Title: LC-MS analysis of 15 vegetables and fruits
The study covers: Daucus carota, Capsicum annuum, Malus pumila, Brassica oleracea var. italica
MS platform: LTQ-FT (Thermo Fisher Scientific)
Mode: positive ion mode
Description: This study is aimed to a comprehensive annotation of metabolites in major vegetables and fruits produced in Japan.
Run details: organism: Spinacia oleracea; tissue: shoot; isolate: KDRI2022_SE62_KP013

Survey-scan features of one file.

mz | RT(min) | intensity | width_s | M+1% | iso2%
612.645 | 30.66 | 1.8e4 | 21 | - | -
485.211 | 30.73 | 2.6e4 | 37 | - | -
272.795 | 30.82 | 7.8e4 | 21 | - | -
408.689 | 30.82 | 7.4e4 | 21 | 38 | -
615.128 | 30.82 | 4.1e4 | 21 | - | -
512.608 | 30.82 | 3.5e4 | 21 | - | -
731.465 | 30.82 | 3.0e4 | 119 | - | -
447.209 | 30.82 | 2.2e4 | 44 | - | -
360.214 | 30.82 | 1.5e4 | 39 | - | -
612.227 | 30.91 | 2.3e4 | 47 | - | -
655.232 | 31.01 | 3.1e4 | 39 | 27 | -
506.185 | 31.01 | 1.5e4 | 22 | - | -
414.197 | 31.01 | 1.4e4 | 28 | - | -
617.277 | 31.10 | 9.8e4 | 39 | 26 | -
368.155 | 31.10 | 3.4e4 | 33 | - | -
389.084 | 31.10 | 3.3e4 | 37 | - | -
402.085 | 31.10 | 2.7e4 | 27 | - | -
229.154 | 31.19 | 6.0e4 | 33 | - | -
434.724 | 31.19 | 5.6e4 | 22 | - | -
665.361 | 31.19 | 4.0e4 | 22 | - | -
642.206 | 31.19 | 2.1e4 | 70 | - | -
358.198 | 31.19 | 1.5e4 | 33 | - | -
431.214 | 31.19 | 1.4e4 | 22 | - | -
627.255 | 31.19 | 1.4e4 | 43 | - | -
496.230 | 31.29 | 1.7e5 | 22 | 27 | -
584.204 | 31.29 | 6.8e4 | 27 | - | -
460.090 | 31.29 | 5.0e4 | 38 | - | -
522.073 | 31.29 | 4.6e4 | 22 | - | -
652.338 | 31.29 | 4.2e4 | 22 | - | -
261.144 | 31.29 | 3.3e4 | 22 | - | -
652.590 | 31.29 | 3.1e4 | 22 | - | -
621.275 | 31.29 | 3.1e4 | 88 | 31 | -
582.229 | 31.29 | 2.6e4 | 26 | - | -
247.128 | 31.29 | 2.4e4 | 22 | - | -
332.133 | 31.47 | 1.9e4 | 38 | - | -
731.631 | 31.53 | 2.5e4 | 220 | - | -
604.054 | 31.53 | 1.6e4 | 21 | - | -
541.484 | 31.64 | 7.1e4 | 21 | - | -
281.159 | 31.64 | 4.9e4 | 21 | - | -
541.285 | 31.64 | 4.8e4 | 27 | - | -
